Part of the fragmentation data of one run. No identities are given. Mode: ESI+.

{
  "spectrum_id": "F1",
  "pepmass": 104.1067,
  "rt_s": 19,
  "mz_values": [86.0594, 87.0438, 104.1072],
  "intensity_values": [3, 12, 100]
}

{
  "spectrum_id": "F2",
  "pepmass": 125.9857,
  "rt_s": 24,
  "mz_values": [84.9590, 85.9607, 96.9968, 120.9788, 124.0369, 125.9850],
  "intensity_values": [100, 8, 6, 9, 12, 15]
}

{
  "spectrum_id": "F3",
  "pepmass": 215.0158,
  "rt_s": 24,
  "mz_values": [174.9898, 176.9765, 182.0992, 185.9721, 186.9514, 188.9499, 193.0559, 196.0104, 204.9724, 205.9232],
  "intensity_values": [68, 65, 59, 70, 100, 57, 76, 49, 54, 51]
}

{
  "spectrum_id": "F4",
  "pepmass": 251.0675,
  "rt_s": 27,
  "mz_values": [139.0192, 158.9215, 164.0346, 174.9822, 196.9380, 216.9404, 230.9047, 234.9489, 236.9572, 251.0649],
  "intensity_values": [12, 11, 12, 15, 11, 13, 13, 54, 11, 100]
}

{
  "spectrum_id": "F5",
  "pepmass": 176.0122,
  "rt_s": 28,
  "mz_values": [106.9894, 120.0251, 130.0822, 138.9604, 139.0064, 153.0120, 155.0357, 159.0432, 159.9833, 176.0137],
  "intensity_values": [57, 31, 32, 45, 35, 27, 61, 56, 43, 100]
}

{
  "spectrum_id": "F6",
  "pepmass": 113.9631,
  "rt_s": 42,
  "mz_values": [90.9488, 113.9635],
  "intensity_values": [100, 96]
}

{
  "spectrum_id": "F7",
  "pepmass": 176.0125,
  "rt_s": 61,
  "mz_values": [97.0000, 125.0008, 128.9962, 152.9504, 156.9626, 158.0033, 161.0210, 161.0380, 166.9842, 170.0416],
  "intensity_values": [58, 70, 37, 32, 100, 63, 32, 30, 32, 41]
}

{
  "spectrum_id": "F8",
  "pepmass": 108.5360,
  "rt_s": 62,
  "mz_values": [77.0977, 87.0038, 95.9901, 96.0091, 105.0112, 106.0355],
  "intensity_values": [26, 100, 13, 66, 23, 16]
}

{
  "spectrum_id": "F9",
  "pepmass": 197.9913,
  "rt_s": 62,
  "mz_values": [137.0238, 156.9643, 160.0753, 174.9727, 179.0352, 180.9479, 186.0097, 188.0405, 190.0318, 192.9787],
  "intensity_values": [11, 31, 15, 100, 16, 15, 12, 12, 11, 22]
}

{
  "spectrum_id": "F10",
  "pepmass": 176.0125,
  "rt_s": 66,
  "mz_values": [98.9764, 100.9931, 129.0126, 130.0125, 145.0096, 150.0145, 158.0038, 159.0044, 160.0772, 171.9717],
  "intensity_values": [56, 56, 86, 91, 58, 100, 84, 54, 54, 56]
}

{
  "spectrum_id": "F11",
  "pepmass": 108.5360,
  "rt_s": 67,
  "mz_values": [87.0047, 90.9036, 90.9340, 96.0084, 105.0139],
  "intensity_values": [100, 10, 19, 65, 36]
}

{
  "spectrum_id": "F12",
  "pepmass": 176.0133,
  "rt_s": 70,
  "mz_values": [106.9887, 111.0471, 113.9642, 122.9506, 130.0049, 157.9629, 162.0460, 166.9905, 170.9629, 176.0149],
  "intensity_values": [49, 57, 38, 46, 70, 51, 62, 78, 57, 100]
}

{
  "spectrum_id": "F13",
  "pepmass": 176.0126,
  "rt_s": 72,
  "mz_values": [114.9706, 119.0469, 132.0402, 134.9848, 156.9580, 158.0031, 169.9966, 170.0459, 172.9583, 176.0112],
  "intensity_values": [25, 20, 24, 29, 31, 100, 30, 26, 22, 98]
}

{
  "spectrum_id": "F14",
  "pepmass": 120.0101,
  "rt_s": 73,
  "mz_values": [93.0657, 96.9951, 113.9459, 120.0112],
  "intensity_values": [13, 45, 10, 100]
}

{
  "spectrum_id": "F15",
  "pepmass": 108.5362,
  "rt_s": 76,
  "mz_values": [77.9940, 81.0335, 87.0039, 95.9902, 96.0074, 96.0859, 97.0111],
  "intensity_values": [69, 31, 100, 59, 94, 41, 24]
}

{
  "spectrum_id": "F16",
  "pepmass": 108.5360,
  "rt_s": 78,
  "mz_values": [87.0047, 96.0124, 98.8725, 105.0158],
  "intensity_values": [100, 40, 14, 17]
}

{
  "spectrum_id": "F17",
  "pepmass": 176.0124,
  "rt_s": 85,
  "mz_values": [106.9942, 141.9632, 145.0308, 146.0298, 148.9749, 149.0605, 150.0182, 152.0391, 158.9606, 176.0135],
  "intensity_values": [43, 43, 100, 64, 46, 90, 47, 50, 46, 43]
}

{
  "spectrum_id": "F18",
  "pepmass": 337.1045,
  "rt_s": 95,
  "mz_values": [147.0361, 156.1393, 157.0065, 159.0302, 286.9141, 294.9264, 295.9581, 307.0728, 312.9247, 337.1038],
  "intensity_values": [6, 5, 6, 5, 5, 9, 8, 5, 7, 100]
}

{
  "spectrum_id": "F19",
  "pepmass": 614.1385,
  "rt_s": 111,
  "mz_values": [325.0750, 355.0812, 429.0475, 441.0423, 461.0819, 479.0928, 497.1027, 595.1635, 599.1412, 614.1396],
  "intensity_values": [23, 33, 32, 30, 32, 27, 38, 24, 100, 45]
}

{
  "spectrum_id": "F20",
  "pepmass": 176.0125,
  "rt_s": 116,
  "mz_values": [106.9848, 121.0254, 129.9797, 130.0086, 132.0430, 151.9369, 156.9601, 158.0067, 170.0405, 176.0139],
  "intensity_values": [22, 35, 35, 46, 35, 40, 33, 83, 65, 100]
}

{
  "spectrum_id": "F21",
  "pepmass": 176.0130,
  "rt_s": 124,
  "mz_values": [74.9275, 147.0474, 148.9717, 152.9554, 156.9743, 158.0029, 158.9965, 160.9866, 170.1730, 176.0139],
  "intensity_values": [61, 100, 48, 61, 48, 50, 70, 52, 68, 64]
}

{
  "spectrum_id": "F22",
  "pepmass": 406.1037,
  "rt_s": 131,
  "mz_values": [85.0305, 219.0755, 237.0303, 261.0520, 273.0631, 274.0447, 303.0848, 333.0721, 377.0598, 406.1046],
  "intensity_values": [19, 14, 13, 21, 20, 16, 13, 19, 20, 100]
}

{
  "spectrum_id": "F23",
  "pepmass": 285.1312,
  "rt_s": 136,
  "mz_values": [153.0456, 166.8521, 187.0023, 229.0713, 237.0684, 241.0631, 260.0544, 263.9066, 265.1036, 285.1291],
  "intensity_values": [5, 4, 6, 4, 5, 5, 6, 5, 10, 100]
}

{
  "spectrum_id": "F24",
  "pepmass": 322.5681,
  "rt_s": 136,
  "mz_values": [113.0613, 245.0452, 281.0465, 281.0753, 311.0722, 312.0717, 313.0757, 314.0748, 320.0674, 320.8229],
  "intensity_values": [16, 21, 15, 21, 20, 14, 18, 18, 100, 14]
}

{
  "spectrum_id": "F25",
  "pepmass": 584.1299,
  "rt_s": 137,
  "mz_values": [313.0669, 357.0892, 387.0407, 417.0435, 419.0685, 433.1119, 455.0900, 524.0991, 565.1664, 584.1253],
  "intensity_values": [69, 40, 72, 36, 30, 31, 100, 41, 59, 67]
}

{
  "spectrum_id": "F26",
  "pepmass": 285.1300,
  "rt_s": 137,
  "mz_values": [132.8314, 196.9455, 234.1083, 244.9283, 255.0396, 260.8952, 262.0549, 262.9361, 264.0724, 285.1305],
  "intensity_values": [14, 13, 14, 14, 15, 12, 13, 18, 12, 100]
}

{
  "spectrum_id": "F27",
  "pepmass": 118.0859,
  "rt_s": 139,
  "mz_values": [88.0255, 118.0865],
  "intensity_values": [15, 100]
}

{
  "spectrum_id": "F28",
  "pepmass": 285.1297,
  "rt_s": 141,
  "mz_values": [106.9049, 127.9997, 137.0570, 211.0755, 224.0210, 225.0116, 229.0843, 251.9087, 252.9672, 285.1336],
  "intensity_values": [8, 9, 7, 8, 11, 11, 8, 8, 12, 100]
}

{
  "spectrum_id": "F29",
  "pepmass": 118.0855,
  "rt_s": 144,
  "mz_values": [96.9898, 118.0867],
  "intensity_values": [6, 100]
}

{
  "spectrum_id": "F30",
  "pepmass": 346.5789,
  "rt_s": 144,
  "mz_values": [177.0522, 205.0663, 207.0721, 208.9440, 211.1046, 243.1681, 259.0366, 267.0363, 287.0543, 325.0627],
  "intensity_values": [20, 10, 17, 10, 13, 35, 11, 13, 100, 18]
}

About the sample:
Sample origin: Citrus sinensis
MS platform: maXis 4G
Preparation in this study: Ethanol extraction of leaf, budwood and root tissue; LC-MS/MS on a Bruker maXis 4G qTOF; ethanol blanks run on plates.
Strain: Parson Brown scion
Extract: ethanol
Health: Sick
Disease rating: 3.5
Material: Leaf
Genotype: rootstock Sour Orange
Setting: orchard grove
Project: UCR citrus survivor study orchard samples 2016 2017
